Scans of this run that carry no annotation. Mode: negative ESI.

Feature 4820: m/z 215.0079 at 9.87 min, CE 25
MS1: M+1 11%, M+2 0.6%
[
peak 214.9585 I=1
peak 215.0077 I=100
]

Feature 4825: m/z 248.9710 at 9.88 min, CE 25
[
peak 112.9838 I=74
peak 136.9075 I=2
peak 180.9108 I=13
peak 248.9714 I=100
]

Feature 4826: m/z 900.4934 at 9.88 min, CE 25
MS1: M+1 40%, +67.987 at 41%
[
peak 103.1269 I=17
peak 168.0367 I=18
peak 197.2027 I=19
peak 229.7537 I=26
peak 255.2299 I=33
peak 303.0058 I=17
peak 321.7862 I=22
peak 329.2463 I=90
peak 407.4377 I=23
peak 413.1862 I=18
peak 455.1994 I=17
peak 764.5184 I=100
peak 832.5063 I=34
peak 894.8651 I=21
]

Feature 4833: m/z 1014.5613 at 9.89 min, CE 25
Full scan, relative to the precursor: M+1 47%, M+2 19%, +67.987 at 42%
[
peak 112.9838 I=100
peak 180.9709 I=9
peak 327.2304 I=2
]

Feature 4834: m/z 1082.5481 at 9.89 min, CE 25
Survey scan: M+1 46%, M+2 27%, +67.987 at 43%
[
peak 110.9249 I=2
peak 112.9838 I=100
peak 136.9081 I=4
peak 174.9545 I=2
peak 180.9710 I=12
peak 248.9588 I=5
peak 298.2574 I=3
peak 734.1157 I=2
peak 888.5689 I=3
]

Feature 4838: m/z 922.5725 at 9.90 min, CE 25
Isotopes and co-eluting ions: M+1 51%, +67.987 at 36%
[
peak 88.9865 I=9
peak 89.0224 I=22
peak 112.9839 I=100
peak 182.7907 I=8
peak 598.4245 I=9
peak 792.7479 I=11
]

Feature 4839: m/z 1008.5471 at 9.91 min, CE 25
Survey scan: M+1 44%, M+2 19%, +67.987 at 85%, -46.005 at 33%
[
peak 105.9835 I=5
peak 112.9831 I=5
peak 118.9647 I=6
peak 146.9589 I=33
peak 174.9542 I=100
peak 235.8444 I=5
peak 329.0976 I=5
peak 705.3889 I=5
]

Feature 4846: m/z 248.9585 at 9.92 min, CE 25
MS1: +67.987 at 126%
[
peak 112.9838 I=100
peak 136.9079 I=2
peak 180.9105 I=17
]

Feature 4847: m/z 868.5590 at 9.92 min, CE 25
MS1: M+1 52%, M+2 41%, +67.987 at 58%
[
peak 110.9324 I=10
peak 159.8730 I=8
peak 162.9987 I=7
peak 168.0393 I=10
peak 216.8039 I=7
peak 283.2351 I=16
peak 283.2683 I=46
peak 327.2298 I=100
peak 492.2129 I=13
peak 499.4138 I=9
peak 508.3369 I=16
peak 536.2038 I=24
peak 776.4265 I=19
peak 818.5695 I=73
]

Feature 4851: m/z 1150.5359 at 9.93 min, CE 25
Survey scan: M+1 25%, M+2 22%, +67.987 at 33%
[
peak 112.9837 I=100
peak 146.0466 I=10
peak 180.9705 I=20
peak 248.9577 I=15
peak 457.7890 I=11
peak 486.2555 I=11
peak 1140.4260 I=14
]

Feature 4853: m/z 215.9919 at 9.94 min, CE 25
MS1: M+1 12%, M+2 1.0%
[
peak 144.0071 I=2
peak 215.9917 I=100
]

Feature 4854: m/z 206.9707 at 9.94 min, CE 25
[
peak 118.9912 I=15
peak 121.0277 I=3
peak 161.0442 I=3
peak 162.9809 I=100
peak 164.8939 I=4
peak 206.9708 I=46
]

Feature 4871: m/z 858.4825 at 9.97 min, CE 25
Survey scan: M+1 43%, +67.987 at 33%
[
peak 112.9841 I=11
peak 115.9924 I=6
peak 281.2476 I=8
peak 303.2308 I=100
peak 329.2437 I=14
peak 436.2820 I=17
peak 457.0513 I=6
peak 457.8190 I=6
peak 560.8049 I=7
peak 722.5092 I=77
peak 790.5236 I=7
]

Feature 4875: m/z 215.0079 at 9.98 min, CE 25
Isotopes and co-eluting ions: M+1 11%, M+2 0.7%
[
peak 215.0078 I=100
peak 215.0469 I=1
peak 215.0569 I=1
]

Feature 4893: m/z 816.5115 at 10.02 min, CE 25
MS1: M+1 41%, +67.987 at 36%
[
peak 110.9308 I=6
peak 112.9840 I=8
peak 114.9348 I=6
peak 279.2304 I=20
peak 303.2307 I=100
peak 329.2468 I=32
peak 426.7147 I=7
peak 462.2970 I=8
peak 748.5227 I=59
]

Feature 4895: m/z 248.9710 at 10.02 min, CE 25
[
peak 112.9838 I=93
peak 136.9079 I=3
peak 180.9106 I=17
peak 248.9714 I=100
]

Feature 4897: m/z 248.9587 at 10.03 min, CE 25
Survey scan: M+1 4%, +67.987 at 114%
[
peak 112.9838 I=100
peak 180.9106 I=17
peak 228.2438 I=2
]

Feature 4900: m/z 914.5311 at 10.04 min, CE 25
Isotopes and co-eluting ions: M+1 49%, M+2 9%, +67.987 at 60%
[
peak 112.9838 I=100
peak 180.9707 I=10
peak 255.2321 I=3
peak 533.9701 I=2
]

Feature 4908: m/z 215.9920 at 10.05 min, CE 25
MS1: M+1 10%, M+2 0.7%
[
peak 144.0070 I=2
peak 215.9912 I=100
]

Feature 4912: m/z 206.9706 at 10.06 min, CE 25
[
peak 118.9911 I=18
peak 121.0276 I=3
peak 138.9994 I=2
peak 161.0436 I=2
peak 162.9808 I=100
peak 164.8936 I=3
peak 206.9707 I=46
]

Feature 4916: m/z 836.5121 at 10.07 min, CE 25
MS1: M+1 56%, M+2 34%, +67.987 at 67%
[
peak 79.9841 I=5
peak 102.9550 I=100
peak 283.2608 I=7
peak 419.2537 I=7
peak 503.8843 I=6
peak 669.8046 I=5
]

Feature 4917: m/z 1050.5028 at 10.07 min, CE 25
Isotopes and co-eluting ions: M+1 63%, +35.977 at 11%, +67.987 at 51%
[
peak 112.9838 I=100
peak 117.9873 I=4
peak 136.9086 I=7
peak 158.8505 I=4
peak 180.8973 I=7
peak 180.9706 I=19
peak 248.8969 I=7
peak 248.9585 I=24
peak 316.9443 I=8
]

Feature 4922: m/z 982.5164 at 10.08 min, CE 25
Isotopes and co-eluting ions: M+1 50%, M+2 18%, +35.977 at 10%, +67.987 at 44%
[
peak 110.9218 I=3
peak 112.9837 I=100
peak 136.9077 I=4
peak 180.9707 I=11
peak 229.7976 I=2
peak 248.8971 I=4
peak 248.9578 I=9
peak 359.0580 I=2
peak 405.0646 I=2
peak 453.5068 I=2
]

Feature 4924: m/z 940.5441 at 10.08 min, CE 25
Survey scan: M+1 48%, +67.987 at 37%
[
peak 112.9837 I=100
peak 180.9706 I=7
peak 281.2480 I=2
]

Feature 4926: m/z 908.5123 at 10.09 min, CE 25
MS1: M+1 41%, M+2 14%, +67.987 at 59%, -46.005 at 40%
[
peak 146.9596 I=31
peak 174.9541 I=100
peak 294.9924 I=6
peak 471.0192 I=7
]

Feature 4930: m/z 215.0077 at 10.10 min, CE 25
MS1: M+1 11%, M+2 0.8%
[
peak 214.9590 I=1
peak 215.0078 I=100
peak 215.0469 I=1
peak 215.0562 I=1
]

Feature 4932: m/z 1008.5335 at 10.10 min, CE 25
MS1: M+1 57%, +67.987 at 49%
[
peak 112.9838 I=100
peak 136.9078 I=5
peak 180.8971 I=3
peak 180.9713 I=12
peak 248.9579 I=8
peak 529.7888 I=2
]

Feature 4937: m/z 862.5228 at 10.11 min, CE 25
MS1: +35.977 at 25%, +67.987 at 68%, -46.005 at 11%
[
peak 102.9550 I=100
peak 110.9250 I=5
peak 128.9579 I=6
peak 152.9932 I=6
peak 185.8420 I=5
peak 227.2887 I=7
peak 255.2297 I=6
peak 281.2460 I=8
peak 311.2922 I=8
peak 713.7488 I=5
peak 775.5252 I=6
]

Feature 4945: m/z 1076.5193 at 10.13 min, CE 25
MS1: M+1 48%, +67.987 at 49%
[
peak 112.9838 I=100
peak 136.9091 I=6
peak 180.8973 I=12
peak 180.9719 I=21
peak 230.2513 I=4
peak 248.9586 I=26
peak 316.9490 I=4
peak 382.4140 I=4
peak 670.5136 I=5
]

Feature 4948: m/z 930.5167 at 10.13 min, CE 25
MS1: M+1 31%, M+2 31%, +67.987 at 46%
[
peak 102.9550 I=100
peak 112.9840 I=18
peak 115.8474 I=5
peak 128.8573 I=5
peak 170.9426 I=11
peak 179.7995 I=5
peak 260.1314 I=6
peak 521.6093 I=5
peak 854.2001 I=5
]

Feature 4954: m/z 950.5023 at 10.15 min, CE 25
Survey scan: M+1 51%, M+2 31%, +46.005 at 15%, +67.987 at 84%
[
peak 102.9471 I=44
peak 145.9399 I=4
peak 146.9367 I=100
peak 164.0930 I=3
peak 190.9265 I=50
peak 455.3788 I=4
peak 813.3586 I=4
]

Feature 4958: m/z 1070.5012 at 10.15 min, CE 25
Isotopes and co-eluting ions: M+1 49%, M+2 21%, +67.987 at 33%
[
peak 158.1907 I=8
peak 174.9541 I=100
peak 231.2418 I=8
peak 242.9412 I=36
peak 286.2979 I=7
peak 365.0082 I=7
peak 398.9306 I=7
peak 417.3004 I=7
peak 426.7244 I=6
peak 955.1410 I=8
]

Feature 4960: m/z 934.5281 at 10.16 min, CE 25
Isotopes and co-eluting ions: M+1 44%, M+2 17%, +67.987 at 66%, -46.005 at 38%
[
peak 118.9647 I=5
peak 146.9593 I=35
peak 174.9542 I=100
]

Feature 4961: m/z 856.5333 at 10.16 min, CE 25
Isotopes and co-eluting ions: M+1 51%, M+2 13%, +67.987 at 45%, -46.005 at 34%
[
peak 79.9553 I=6
peak 96.9584 I=100
peak 283.2610 I=7
peak 284.2658 I=4
peak 303.2316 I=10
peak 304.2351 I=9
peak 795.5737 I=3
peak 796.5728 I=6
]

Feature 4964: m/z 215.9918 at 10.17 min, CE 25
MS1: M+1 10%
[
peak 144.0070 I=2
peak 172.0017 I=1
peak 215.9914 I=100
]

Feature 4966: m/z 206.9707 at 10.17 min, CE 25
[
peak 118.9912 I=16
peak 121.0272 I=2
peak 161.0435 I=2
peak 162.9809 I=100
peak 164.8937 I=2
peak 206.9708 I=46
]

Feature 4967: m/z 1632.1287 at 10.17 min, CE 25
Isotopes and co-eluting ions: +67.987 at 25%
[
peak 112.9838 I=100
peak 255.2318 I=4
peak 281.2464 I=16
peak 744.5497 I=13
]

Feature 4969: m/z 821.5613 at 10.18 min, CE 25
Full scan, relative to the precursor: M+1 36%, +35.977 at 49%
[
peak 106.1194 I=91
peak 110.9268 I=97
peak 217.0950 I=100
peak 256.7790 I=100
peak 371.9490 I=94
]

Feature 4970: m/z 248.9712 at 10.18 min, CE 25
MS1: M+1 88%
[
peak 112.9837 I=7
peak 121.9929 I=1
peak 163.0030 I=1
peak 180.9108 I=1
peak 203.0123 I=1
peak 218.0832 I=1
peak 239.1912 I=1
peak 248.9713 I=100
]

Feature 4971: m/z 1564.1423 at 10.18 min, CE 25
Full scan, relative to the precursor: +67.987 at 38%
[
peak 82.7276 I=3
peak 230.3326 I=2
peak 255.2310 I=32
peak 281.2107 I=3
peak 281.2466 I=100
peak 462.2951 I=2
peak 480.3063 I=6
peak 744.5505 I=84
peak 744.7045 I=4
peak 804.5763 I=4
]

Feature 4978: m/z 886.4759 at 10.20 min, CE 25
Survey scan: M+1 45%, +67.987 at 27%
[
peak 126.9032 I=100
peak 127.8271 I=4
peak 255.2315 I=9
peak 281.2462 I=15
peak 303.2318 I=4
peak 744.5562 I=6
peak 758.8936 I=4
peak 817.9404 I=4
peak 833.2892 I=4
]

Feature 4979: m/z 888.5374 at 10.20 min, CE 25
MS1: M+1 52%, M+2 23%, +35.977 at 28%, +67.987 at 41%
[
peak 96.9583 I=32
peak 126.9033 I=50
peak 128.9576 I=100
peak 129.0178 I=15
peak 168.0342 I=13
peak 218.7630 I=11
peak 241.0808 I=10
peak 255.2304 I=15
peak 281.2466 I=45
peak 744.5482 I=41
]

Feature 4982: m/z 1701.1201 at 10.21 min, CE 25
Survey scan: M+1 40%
[
peak 78.4603 I=2
peak 108.4028 I=3
peak 112.9838 I=100
peak 126.9030 I=3
peak 180.9708 I=6
peak 187.9905 I=2
peak 211.7590 I=3
peak 281.2465 I=6
peak 301.5573 I=4
peak 635.5622 I=3
peak 744.5474 I=5
peak 1035.4965 I=3
peak 1209.7036 I=3
]

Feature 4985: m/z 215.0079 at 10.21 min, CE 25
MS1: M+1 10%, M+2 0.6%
[
peak 214.9584 I=1
peak 215.0079 I=100
peak 215.1266 I=1
]

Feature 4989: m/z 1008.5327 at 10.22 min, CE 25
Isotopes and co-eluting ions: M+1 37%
[
peak 110.9416 I=6
peak 112.9838 I=100
peak 180.9711 I=9
peak 244.2464 I=4
peak 248.9579 I=10
peak 549.1051 I=5
peak 636.1943 I=5
]

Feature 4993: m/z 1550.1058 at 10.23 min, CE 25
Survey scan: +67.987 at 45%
[
peak 87.6473 I=3
peak 110.9292 I=4
peak 140.0102 I=6
peak 204.1224 I=3
peak 229.1941 I=6
peak 283.2345 I=15
peak 283.2675 I=61
peak 301.5464 I=13
peak 327.2306 I=100
peak 480.3095 I=17
peak 493.9841 I=4
peak 635.6031 I=4
peak 790.3652 I=4
peak 790.5338 I=97
peak 791.5349 I=7
peak 896.0308 I=3
peak 1047.1157 I=3
peak 1190.1526 I=3
]

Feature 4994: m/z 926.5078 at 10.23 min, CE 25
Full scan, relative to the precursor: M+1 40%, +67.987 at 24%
[
peak 96.9582 I=15
peak 112.9837 I=29
peak 144.8784 I=9
peak 194.9616 I=8
peak 255.8715 I=8
peak 283.2667 I=43
peak 305.3802 I=9
peak 327.2306 I=100
peak 402.9731 I=8
peak 480.3066 I=16
peak 790.5353 I=91
]

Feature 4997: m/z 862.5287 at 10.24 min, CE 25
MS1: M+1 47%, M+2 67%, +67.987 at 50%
[
peak 79.9613 I=8
peak 98.9372 I=8
peak 102.9551 I=100
peak 130.8460 I=7
peak 303.2307 I=11
peak 318.1182 I=8
peak 553.0336 I=8
peak 637.4307 I=9
]

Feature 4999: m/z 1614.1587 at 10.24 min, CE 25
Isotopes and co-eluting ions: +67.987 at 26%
[
peak 82.7274 I=3
peak 88.2846 I=3
peak 110.9282 I=3
peak 255.2309 I=31
peak 259.2408 I=5
peak 281.2466 I=96
peak 283.2620 I=38
peak 301.5209 I=5
peak 301.5604 I=5
peak 303.2308 I=100
peak 480.3047 I=7
peak 508.3378 I=12
peak 744.5499 I=74
peak 745.5518 I=4
peak 794.5641 I=81
peak 794.7309 I=4
peak 795.5565 I=4
peak 804.5569 I=3
]

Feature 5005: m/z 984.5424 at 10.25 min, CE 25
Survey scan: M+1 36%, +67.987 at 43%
[
peak 102.9547 I=4
peak 104.9528 I=4
peak 118.9650 I=4
peak 146.9594 I=28
peak 174.9542 I=100
peak 236.2580 I=3
peak 357.2191 I=4
peak 482.8249 I=4
peak 572.4684 I=4
]

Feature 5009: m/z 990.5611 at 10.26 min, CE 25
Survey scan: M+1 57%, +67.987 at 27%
[
peak 112.9838 I=100
peak 180.9704 I=7
]

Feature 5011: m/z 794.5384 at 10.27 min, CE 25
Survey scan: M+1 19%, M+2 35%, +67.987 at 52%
[
peak 168.0419 I=4
peak 224.0681 I=3
peak 255.2304 I=8
peak 259.2417 I=6
peak 281.2466 I=24
peak 283.2622 I=40
peak 303.2306 I=100
peak 508.3367 I=7
peak 744.5538 I=12
]

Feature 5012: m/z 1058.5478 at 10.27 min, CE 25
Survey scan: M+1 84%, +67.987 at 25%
[
peak 110.9338 I=3
peak 112.9839 I=100
peak 136.9077 I=3
peak 180.8979 I=3
peak 180.9715 I=8
peak 224.1535 I=2
peak 248.8985 I=4
peak 248.9590 I=6
peak 265.2637 I=2
peak 460.9355 I=2
peak 476.9971 I=3
]

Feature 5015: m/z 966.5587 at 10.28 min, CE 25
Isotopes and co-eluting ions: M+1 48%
[
peak 89.0229 I=4
peak 100.0653 I=3
peak 110.9417 I=4
peak 112.9837 I=100
peak 121.1085 I=4
peak 156.0751 I=3
peak 180.9715 I=10
peak 206.9690 I=4
peak 402.1175 I=4
peak 668.5382 I=4
peak 805.1376 I=5
]

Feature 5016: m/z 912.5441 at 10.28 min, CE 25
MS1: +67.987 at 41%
[
peak 102.9550 I=100
peak 110.9307 I=7
peak 126.9035 I=38
peak 151.0968 I=7
peak 165.8286 I=6
peak 168.0377 I=7
peak 311.8744 I=6
peak 437.2289 I=6
peak 440.8673 I=6
peak 624.8123 I=6
peak 862.4556 I=7
]

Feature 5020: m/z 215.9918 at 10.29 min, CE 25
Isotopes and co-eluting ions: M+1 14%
[
peak 144.0071 I=2
peak 215.9916 I=100
]

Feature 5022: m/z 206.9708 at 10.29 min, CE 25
[
peak 118.9913 I=15
peak 121.0276 I=2
peak 161.0437 I=2
peak 162.9809 I=100
peak 164.8931 I=3
peak 206.9708 I=43
]

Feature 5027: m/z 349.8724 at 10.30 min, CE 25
[
peak 95.9476 I=2
peak 110.9272 I=2
peak 126.9028 I=11
peak 136.9451 I=2
peak 265.1429 I=3
peak 335.7491 I=2
peak 349.8722 I=100
]

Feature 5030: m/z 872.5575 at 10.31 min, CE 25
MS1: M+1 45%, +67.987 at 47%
[
peak 112.9838 I=100
peak 281.2449 I=2
]

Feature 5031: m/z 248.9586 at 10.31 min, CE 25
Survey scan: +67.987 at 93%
[
peak 112.9838 I=100
peak 136.9082 I=3
peak 180.9104 I=15
]

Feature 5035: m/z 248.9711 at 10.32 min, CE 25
[
peak 112.9838 I=100
peak 136.9088 I=2
peak 180.9106 I=14
peak 228.2449 I=2
peak 248.9714 I=96
]

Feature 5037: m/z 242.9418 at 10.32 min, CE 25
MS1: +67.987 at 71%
[
peak 146.9593 I=27
peak 174.9542 I=100
]

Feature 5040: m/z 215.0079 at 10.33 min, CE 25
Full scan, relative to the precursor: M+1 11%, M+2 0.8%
[
peak 214.9584 I=1
peak 215.0079 I=100
peak 215.0713 I=1
peak 215.1269 I=1
]

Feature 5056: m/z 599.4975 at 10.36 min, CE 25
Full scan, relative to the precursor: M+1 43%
[
peak 174.9537 I=52
peak 177.9854 I=50
peak 190.9268 I=100
peak 227.1632 I=91
peak 328.3151 I=54
]

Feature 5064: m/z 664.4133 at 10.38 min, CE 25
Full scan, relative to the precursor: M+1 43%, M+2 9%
[
peak 126.9031 I=100
peak 226.8685 I=3
]

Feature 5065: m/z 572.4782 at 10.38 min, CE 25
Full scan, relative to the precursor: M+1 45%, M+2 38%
[
peak 110.9233 I=87
peak 122.8759 I=75
peak 155.8724 I=75
peak 514.1199 I=100
]

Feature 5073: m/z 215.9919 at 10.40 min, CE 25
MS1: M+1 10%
[
peak 144.0072 I=2
peak 215.9920 I=100
]

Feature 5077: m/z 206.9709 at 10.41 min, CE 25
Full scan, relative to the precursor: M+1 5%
[
peak 118.9914 I=14
peak 121.0274 I=3
peak 161.0432 I=2
peak 162.9810 I=100
peak 164.8932 I=3
peak 206.9708 I=46
]

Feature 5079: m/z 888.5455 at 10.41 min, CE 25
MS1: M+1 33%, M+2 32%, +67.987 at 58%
[
peak 88.0573 I=4
peak 100.9990 I=3
peak 102.9550 I=100
peak 110.9326 I=5
peak 131.9057 I=4
peak 153.9755 I=4
peak 168.0367 I=4
peak 234.1092 I=3
peak 699.3008 I=4
]

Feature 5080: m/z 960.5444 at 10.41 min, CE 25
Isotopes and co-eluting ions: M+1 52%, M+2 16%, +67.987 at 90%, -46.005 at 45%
[
peak 102.9148 I=2
peak 104.9521 I=3
peak 118.9642 I=6
peak 146.9592 I=33
peak 174.9542 I=100
peak 273.9664 I=2
]

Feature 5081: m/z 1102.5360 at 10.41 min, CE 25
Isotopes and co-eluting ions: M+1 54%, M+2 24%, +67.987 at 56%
[
peak 112.9838 I=100
peak 136.9076 I=8
peak 180.8972 I=10
peak 180.9708 I=18
peak 248.8974 I=5
peak 248.9582 I=22
peak 445.9604 I=4
peak 460.9655 I=5
]

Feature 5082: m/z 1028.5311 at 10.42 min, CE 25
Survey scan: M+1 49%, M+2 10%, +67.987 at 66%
[
peak 102.9548 I=3
peak 104.9520 I=5
peak 146.9596 I=10
peak 174.9542 I=100
peak 242.9414 I=10
peak 398.2358 I=3
peak 997.0487 I=3
]

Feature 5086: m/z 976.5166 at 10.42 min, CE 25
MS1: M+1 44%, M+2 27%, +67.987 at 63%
[
peak 102.9470 I=44
peak 119.8648 I=5
peak 146.9367 I=100
peak 190.9264 I=57
peak 222.2414 I=5
peak 239.2071 I=4
peak 277.3074 I=4
peak 283.7321 I=5
peak 300.3741 I=4
peak 355.2246 I=4
peak 502.8495 I=5
peak 560.2493 I=5
peak 832.7216 I=5
]

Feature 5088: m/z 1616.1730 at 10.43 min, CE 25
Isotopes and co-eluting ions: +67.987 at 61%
[
peak 91.6694 I=4
peak 116.2745 I=4
peak 133.1719 I=4
peak 248.6813 I=4
peak 279.2307 I=100
peak 283.2631 I=35
peak 301.5436 I=14
peak 508.3357 I=7
peak 770.5666 I=86
peak 1488.8716 I=5
]

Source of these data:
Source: Mus musculus
MS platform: Thermo Q Exactive Plus Orbitrap
Preparation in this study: Liver lipids extracted by MTBE/methanol/water, dried under nitrogen; reversed-phase C18 UPLC; Q Exactive Plus, positive and negative ESI, MS1 200-1800, HCD MS2; LipidSearch identification.
Material: liver
Method: negative mode, reversed phase C18
Time: 16 weeks
Treatment: normal diet
Genotype: wild type
Data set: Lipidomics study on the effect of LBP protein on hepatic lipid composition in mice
